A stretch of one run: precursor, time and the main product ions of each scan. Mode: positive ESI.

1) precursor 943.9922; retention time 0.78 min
strong (>30%): 154.0919 225.1135 590.8840 609.7380 631.9229 789.5950 816.5280 817.2268 944.0034
medium (5-30%): 875.8918

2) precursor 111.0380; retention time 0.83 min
strong (>30%): 79.0147 87.0035 88.0206 91.0245 99.0094 100.0317 106.0383
medium (5-30%): 87.0461 88.1252

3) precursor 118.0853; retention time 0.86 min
strong (>30%): 102.0901 118.0856

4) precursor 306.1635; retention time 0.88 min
strong (>30%): 117.9631 130.0488 133.0998 147.0754 175.0693 190.0363 219.1374 245.9711 288.1621 306.1603

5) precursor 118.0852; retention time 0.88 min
strong (>30%): 118.0845
medium (5-30%): 98.9550 99.9423

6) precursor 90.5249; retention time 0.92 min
strong (>30%): 88.0215 89.0214

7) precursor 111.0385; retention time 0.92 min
strong (>30%): 87.0054 88.0250 97.0226 99.0134 102.0299 106.0281 108.0189
medium (5-30%): 106.0998

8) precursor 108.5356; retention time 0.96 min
strong (>30%): 86.0070 87.0017 96.0109 98.0120 105.0112
medium (5-30%): 89.9995

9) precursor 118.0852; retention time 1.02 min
strong (>30%): 118.0856
medium (5-30%): 98.9540

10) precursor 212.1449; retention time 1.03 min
strong (>30%): 84.0437 95.0839 139.1342 143.9947 159.0668 175.1493 188.9935 195.1198 195.1353 212.1432

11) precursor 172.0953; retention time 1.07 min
strong (>30%): 148.0157 149.0550 149.9763 150.0128 155.1052 160.0586

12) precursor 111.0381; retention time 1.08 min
strong (>30%): 87.0035 88.0182 89.9353 94.0111 96.0108 97.0279 99.0082 102.0318 105.0132

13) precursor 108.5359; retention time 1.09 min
strong (>30%): 87.0028 96.0070 105.0193
medium (5-30%): 97.0362

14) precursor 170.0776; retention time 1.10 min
strong (>30%): 113.9684 130.9685 148.9750 152.0750 153.0891 153.1285 155.0013 159.0116 165.0951 170.0773

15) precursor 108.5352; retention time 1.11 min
strong (>30%): 87.0054 96.0090 98.0258

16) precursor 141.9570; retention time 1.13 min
strong (>30%): 81.0690 82.0255 96.9580 102.0299 128.9607 130.0330 136.9715

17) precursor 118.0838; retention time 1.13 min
strong (>30%): 118.0852
medium (5-30%): 81.9448

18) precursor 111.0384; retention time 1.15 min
strong (>30%): 87.0036 88.0245 96.0081 97.0275 99.0084 100.0298 111.0377

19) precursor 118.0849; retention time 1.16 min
strong (>30%): 99.0429 118.0866
medium (5-30%): 98.9550 101.0424

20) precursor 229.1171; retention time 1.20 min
strong (>30%): 86.1003 97.9668 118.0853 141.9530 183.1122 183.9824 184.1131 186.9550 229.1154
medium (5-30%): 207.1352

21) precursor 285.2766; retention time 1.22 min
strong (>30%): 96.0850 97.0677 135.1119 224.0412 241.0821 244.0482 247.2325 258.0350 266.2066 285.2751

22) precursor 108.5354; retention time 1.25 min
strong (>30%): 87.0029 89.9617 96.0129 100.9444
medium (5-30%): 99.0519

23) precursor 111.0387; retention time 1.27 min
strong (>30%): 74.9751 79.0192 87.0035 88.0243 88.0395 90.0032 96.0090 97.0128 97.0297 99.0139

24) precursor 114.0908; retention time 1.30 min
strong (>30%): 113.0240 114.0513 114.0900
medium (5-30%): 114.5018

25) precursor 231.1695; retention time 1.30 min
strong (>30%): 110.1054 152.9933 157.9906 163.0327 172.0984 172.9726 205.1201 206.9606 213.1928 231.1659

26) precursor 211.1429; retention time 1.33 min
strong (>30%): 97.9353 108.9714 127.0914 130.0844 148.0569 149.0576 175.0942 186.9685 194.1111 194.9401

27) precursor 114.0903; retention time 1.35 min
strong (>30%): 114.0904
medium (5-30%): 96.9619

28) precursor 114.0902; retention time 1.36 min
strong (>30%): 114.0899
medium (5-30%): 82.9610 82.9900 97.0285
weak (<5%): 98.0179

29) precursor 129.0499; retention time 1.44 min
strong (>30%): 88.4896 98.5126 107.5154 109.6907 129.0496
medium (5-30%): 84.0419 99.5274

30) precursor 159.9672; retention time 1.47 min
strong (>30%): 89.0609 97.0285 97.9670 141.9587 142.0833 159.9678
medium (5-30%): 117.9588 123.0785 141.9815 150.0667

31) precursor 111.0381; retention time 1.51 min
strong (>30%): 79.0201 87.0036 88.0189 97.0287 99.0126
medium (5-30%): 101.9376

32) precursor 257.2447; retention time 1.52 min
strong (>30%): 257.2469
medium (5-30%): 103.0727 173.9807 183.0963 198.9660 212.9375 215.9564 219.0907 239.1230 239.9137

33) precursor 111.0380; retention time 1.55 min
strong (>30%): 87.0042 88.0209 96.0082 97.0265 99.0119 105.0112
medium (5-30%): 95.0782 97.0480

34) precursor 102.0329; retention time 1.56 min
strong (>30%): 79.0160 87.9965 88.0208 97.0343
medium (5-30%): 90.8842

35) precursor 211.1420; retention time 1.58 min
strong (>30%): 130.0805 130.0832 130.0922 131.0755 152.0481 193.9450 195.1872 197.0190 207.1437 211.1456

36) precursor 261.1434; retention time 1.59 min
strong (>30%): 261.1401
medium (5-30%): 86.0946 130.0463 132.1012 170.1190 198.1127 220.0864 227.1195 243.1298 244.1214

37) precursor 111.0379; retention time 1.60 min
strong (>30%): 81.0386 88.0190 88.0339 96.0051 97.0266 99.0099 99.9026 100.0318 111.0377
medium (5-30%): 79.0166

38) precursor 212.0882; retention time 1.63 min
strong (>30%): 93.0192 111.0544 129.0554 130.0861 176.9351 194.1055 194.9390 195.1291 209.8851 212.0878

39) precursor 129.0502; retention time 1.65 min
strong (>30%): 100.0298 107.9425 110.0178 129.0500
medium (5-30%): 117.0515

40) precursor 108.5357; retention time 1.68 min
strong (>30%): 87.0036 90.9431 96.0052 97.0266 105.0133
medium (5-30%): 88.0209 97.9275

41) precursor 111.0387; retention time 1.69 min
strong (>30%): 77.9950 79.0166 87.0006 88.0208 93.9226 96.0090 97.0273 99.0144 105.0092 108.0128

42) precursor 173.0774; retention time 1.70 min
strong (>30%): 87.0464 109.0608 114.0890 139.0711 144.9579 156.9605 167.9480 173.0770
medium (5-30%): 127.1094 132.9531

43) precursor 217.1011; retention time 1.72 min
strong (>30%): 115.9830 143.9926 158.0769 172.0954 173.0800 175.9820 195.9352 199.0867 208.9906 217.1020

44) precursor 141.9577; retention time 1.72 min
strong (>30%): 82.0247 113.0969 117.9675 131.9716

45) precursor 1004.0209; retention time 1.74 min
strong (>30%): 943.9885
medium (5-30%): 460.8420 586.9047 637.9547 717.9481 760.5904 775.8583 886.1776 945.0125 993.7627

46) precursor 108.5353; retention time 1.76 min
strong (>30%): 86.0052 87.0043 90.9461 96.0110 98.0130
medium (5-30%): 98.8543

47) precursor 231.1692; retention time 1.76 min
strong (>30%): 132.1018 172.0979 183.0479 208.9734 231.1691
medium (5-30%): 133.0976 185.1713 195.0957 196.1495 214.9236

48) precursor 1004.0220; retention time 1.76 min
strong (>30%): 185.0410 212.0856 316.8842 726.6353 827.3917 943.9977
medium (5-30%): 243.2043 686.8282 792.8053 865.8666

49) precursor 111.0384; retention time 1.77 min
strong (>30%): 87.0059 96.0115 97.0316 99.0133

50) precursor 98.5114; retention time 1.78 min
strong (>30%): 87.0054 96.0051

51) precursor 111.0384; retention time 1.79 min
strong (>30%): 87.0043 88.0208 99.0124 99.9502
medium (5-30%): 98.0612

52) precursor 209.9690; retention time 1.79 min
strong (>30%): 99.0401 130.0828 152.0677 169.9556 170.9341 175.0890 181.0201 182.9671 190.9555 196.1382

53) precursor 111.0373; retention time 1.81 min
strong (>30%): 79.0183 87.0007 87.0146 88.0228 90.0051 96.0129 97.0318 99.0147

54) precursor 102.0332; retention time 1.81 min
strong (>30%): 79.0200 80.0323 84.9648 88.0219 97.0285

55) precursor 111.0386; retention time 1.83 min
strong (>30%): 87.0017 90.9563 96.0226 97.0268 99.0148 99.9821 101.1403
medium (5-30%): 108.0148

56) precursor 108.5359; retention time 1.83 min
strong (>30%): 87.0021 90.0485
medium (5-30%): 90.9449 95.0143

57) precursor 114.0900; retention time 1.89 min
strong (>30%): 114.0911
medium (5-30%): 96.0909 97.0266

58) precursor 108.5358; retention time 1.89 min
strong (>30%): 82.9937 86.0015 87.0031 97.0227
medium (5-30%): 96.0032

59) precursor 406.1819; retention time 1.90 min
strong (>30%): 110.0762 136.0749 158.0882 183.1122 301.1285 308.1337 383.6669 388.1736 397.1788 404.3181

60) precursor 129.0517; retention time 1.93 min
strong (>30%): 91.0245 106.0363 117.0042 117.0214 129.0510

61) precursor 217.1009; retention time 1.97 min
strong (>30%): 143.0802 144.0797 167.9736 173.0781 181.0817 183.0983 194.1167
medium (5-30%): 157.0849 165.0518 175.1126

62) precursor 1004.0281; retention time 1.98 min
strong (>30%): 229.9202 281.8461 427.9910 441.3112 456.8600 791.8143 826.3336 944.0238 944.9744 949.0243

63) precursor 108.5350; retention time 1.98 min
strong (>30%): 90.9449 97.5128 98.0140 98.5125
medium (5-30%): 98.7475

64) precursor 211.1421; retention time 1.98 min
strong (>30%): 83.0190 87.0425 130.0844 153.0892 175.0995 183.1420 192.0091 193.9450 195.1210 202.9875

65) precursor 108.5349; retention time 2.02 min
strong (>30%): 87.0016 89.8901 90.9486 96.0070 98.0148 99.0123
medium (5-30%): 90.0730

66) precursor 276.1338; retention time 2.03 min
strong (>30%): 89.0570 93.0729 108.0623 114.9596 159.0927 169.0807 185.1073 195.0766 205.1001 266.1577

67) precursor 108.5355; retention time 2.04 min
strong (>30%): 96.0031 98.5105
medium (5-30%): 87.0053 89.5172 97.5127 99.0123 99.5134 100.2664
weak (<5%): 87.2670

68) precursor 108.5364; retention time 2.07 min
strong (>30%): 77.0026 98.9688 106.0375 106.9636

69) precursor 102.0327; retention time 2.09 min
strong (>30%): 79.0162 84.9598 86.0604 88.0200 91.0245 97.0301
medium (5-30%): 79.0836

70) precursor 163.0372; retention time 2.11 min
strong (>30%): 163.0381
medium (5-30%): 84.9582 101.9396 113.9643 127.0399 143.1064 143.9962 146.0273 153.0499 160.0312

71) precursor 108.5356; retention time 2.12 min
strong (>30%): 77.9984 82.0168 87.0033 90.9434 97.0285 99.0737 99.9920

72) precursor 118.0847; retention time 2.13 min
strong (>30%): 108.0169 118.0853
medium (5-30%): 99.0424

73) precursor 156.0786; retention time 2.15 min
strong (>30%): 96.0421 109.0648 123.0034 131.9761 156.0771

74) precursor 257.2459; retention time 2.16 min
strong (>30%): 85.1004 89.0589 154.1190 177.1599 257.2443
medium (5-30%): 113.0357 129.0464 137.0927 159.0719 216.0614

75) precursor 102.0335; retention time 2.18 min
strong (>30%): 78.9123 79.0222 88.0227 100.0297

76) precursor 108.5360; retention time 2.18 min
strong (>30%): 81.0313 87.0054 90.9449 96.0100 98.0120 106.0302

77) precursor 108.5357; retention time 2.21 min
strong (>30%): 87.0033 95.0124 97.0285 98.0160 105.0154

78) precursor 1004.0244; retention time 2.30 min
strong (>30%): 226.1049 255.1245 472.4448 501.1577 522.4017 614.7950 754.3471 800.0645 819.9913 943.9819

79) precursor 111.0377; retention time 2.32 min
strong (>30%): 90.5238 98.5116
medium (5-30%): 81.5207 87.5050 89.5061 94.7297 99.0127 99.5314 105.5212 107.5196

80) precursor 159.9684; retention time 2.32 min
strong (>30%): 86.0937 97.9688 113.9601 115.9787 138.9914 141.0875 159.9694
medium (5-30%): 104.9461 125.0914 143.9901

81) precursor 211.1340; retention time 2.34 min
strong (>30%): 95.0491 127.9355 130.0873 133.0883 152.0628 192.0752 193.1430 195.0706 195.1144 199.9485

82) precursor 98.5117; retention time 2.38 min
strong (>30%): 88.0226 90.9448
medium (5-30%): 96.0070

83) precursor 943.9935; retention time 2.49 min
strong (>30%): 524.2934 552.8342 676.4888 805.9286 813.9170 834.4107 843.6412 859.4374 933.6722 943.9930

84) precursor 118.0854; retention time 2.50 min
strong (>30%): 118.0869
medium (5-30%): 107.0192

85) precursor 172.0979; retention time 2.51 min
strong (>30%): 87.0425 130.0012 130.9640 148.9727 152.0579 159.0995
medium (5-30%): 127.1161 172.0967

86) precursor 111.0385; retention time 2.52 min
strong (>30%): 77.9967 87.0056 88.0208 96.0110 97.0305 99.0103 100.0358 105.0112 109.0358
medium (5-30%): 88.9840

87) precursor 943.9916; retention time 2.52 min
strong (>30%): 943.9893
medium (5-30%): 244.1041 390.0166 476.0078 485.1552 553.8914 630.9891 644.9882 752.8738 814.6662

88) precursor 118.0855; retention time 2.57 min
strong (>30%): 118.0841
medium (5-30%): 113.9622

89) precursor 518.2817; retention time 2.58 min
strong (>30%): 129.1007 181.0603 215.0925 245.1395 287.1070 401.0987 441.6956 441.9338 490.2742 509.2588

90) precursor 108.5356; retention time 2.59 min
strong (>30%): 79.0325 81.0332 87.0017 90.9468

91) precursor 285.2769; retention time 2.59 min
strong (>30%): 113.0638 137.0739 159.1448 167.0680 177.1521 180.0746 238.0422 249.1554 265.2442 285.2733

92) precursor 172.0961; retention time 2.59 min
strong (>30%): 93.0692 120.0233 120.0842 132.9692 137.0562 141.9933 148.0062 148.9752 155.1055 159.0545

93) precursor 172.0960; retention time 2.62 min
strong (>30%): 87.0406 97.9884 102.9436 135.9612 144.0425 148.9752 149.9353 153.0917 172.0926
medium (5-30%): 144.0926

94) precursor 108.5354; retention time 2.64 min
strong (>30%): 87.0023 90.9484 96.0070
medium (5-30%): 99.0104

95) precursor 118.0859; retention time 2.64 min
strong (>30%): 82.0131 99.0044 107.0191 118.0846
medium (5-30%): 96.0070 107.9053

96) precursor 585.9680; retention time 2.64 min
strong (>30%): 189.0947 331.0018 368.7261 413.2446 430.9943 438.4300 550.8681 552.2734 557.2648 585.9675

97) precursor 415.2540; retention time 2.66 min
strong (>30%): 89.0571 115.0557 133.0873 203.1179 213.1581 221.1425 252.1422 318.1948 348.1376 381.0042

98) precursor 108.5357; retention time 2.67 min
strong (>30%): 77.9985 86.0070 87.0035 89.0102 96.0090 97.9904 98.0121 98.9215

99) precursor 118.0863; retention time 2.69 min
strong (>30%): 118.0840
medium (5-30%): 82.0150 96.0070 98.9590 99.9602 100.9344

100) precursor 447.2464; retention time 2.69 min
strong (>30%): 181.1137 236.1350 241.8759 254.0744 298.1360 298.1765 321.1162 363.2080 387.1791 430.2022

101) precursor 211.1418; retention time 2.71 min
strong (>30%): 87.0999 93.0682 94.0728 97.9864 125.9688 130.0827 134.1015 151.1043 151.1204 152.1166

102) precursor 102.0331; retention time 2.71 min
strong (>30%): 79.0147 88.0225 89.0214 94.0439 97.0280

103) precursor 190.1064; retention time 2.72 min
strong (>30%): 87.0461 116.8967 130.0849 131.0868 131.9760 154.9642 158.1180 172.0351 176.0424 190.1036

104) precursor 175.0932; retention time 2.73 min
strong (>30%): 106.9924 111.0884 175.0946
medium (5-30%): 83.0865 97.9962 129.0915 131.0481 133.1249 157.0861 157.9980

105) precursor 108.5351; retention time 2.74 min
strong (>30%): 77.9966 87.0029 88.9557 90.9448 97.0303 98.0144 99.0143 106.0342
medium (5-30%): 96.0079

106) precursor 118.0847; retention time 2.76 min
strong (>30%): 118.0860
medium (5-30%): 100.0258
weak (<5%): 80.9920

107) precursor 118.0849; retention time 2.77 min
strong (>30%): 118.0846
medium (5-30%): 82.0114 99.0421

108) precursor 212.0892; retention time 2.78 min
strong (>30%): 116.0023 130.0836 134.1040 151.9698 171.0252 183.1583 185.1627 195.1430 198.0977
medium (5-30%): 195.1180

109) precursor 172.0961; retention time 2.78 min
strong (>30%): 87.0463 89.9392 131.9237 145.9625 149.9839 153.0894 161.1322 172.0945
medium (5-30%): 151.8351

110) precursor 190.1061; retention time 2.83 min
strong (>30%): 107.9403 130.0850 135.1140 190.1042
medium (5-30%): 132.9460 149.9374 166.9675 167.0652

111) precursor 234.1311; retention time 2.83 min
strong (>30%): 86.0585 88.0543 102.0639 129.0530 173.0954 189.0918 216.0466 217.1058 218.1086
medium (5-30%): 171.0924

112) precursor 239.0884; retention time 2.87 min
strong (>30%): 120.0809 172.0952 195.1288 239.0853
medium (5-30%): 83.0860 104.0579 112.9521 166.0826 192.1054 193.1207

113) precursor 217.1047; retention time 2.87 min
strong (>30%): 97.9923 140.1138 157.0475 157.9906 164.9777 174.9784 198.0191 199.0892 201.1111 217.1023

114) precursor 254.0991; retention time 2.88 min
strong (>30%): 172.0963 185.1544 193.0821 194.0750 211.9117 213.0012 213.0389 215.0545 221.1906 239.1492

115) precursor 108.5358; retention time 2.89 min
strong (>30%): 77.9966 86.0069 87.0072 98.9313 105.0112

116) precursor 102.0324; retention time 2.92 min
strong (>30%): 84.9620 87.8772 88.0214 97.0266 98.0769
medium (5-30%): 79.0182

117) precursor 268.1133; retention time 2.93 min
strong (>30%): 99.0420 119.0928 163.0758 172.0972 186.1133 187.0772 189.0947 234.1504 249.2618 254.1187

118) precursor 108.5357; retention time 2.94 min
strong (>30%): 87.0146 90.9467 103.1210
medium (5-30%): 98.9747

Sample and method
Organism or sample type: Homo sapiens
MS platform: maXis
Sample: material: skin swab, Arm; clinical group: healthy; time: week 0; method: C18 positive ESI, maXis Q-TOF; treatment: personal products before study
Data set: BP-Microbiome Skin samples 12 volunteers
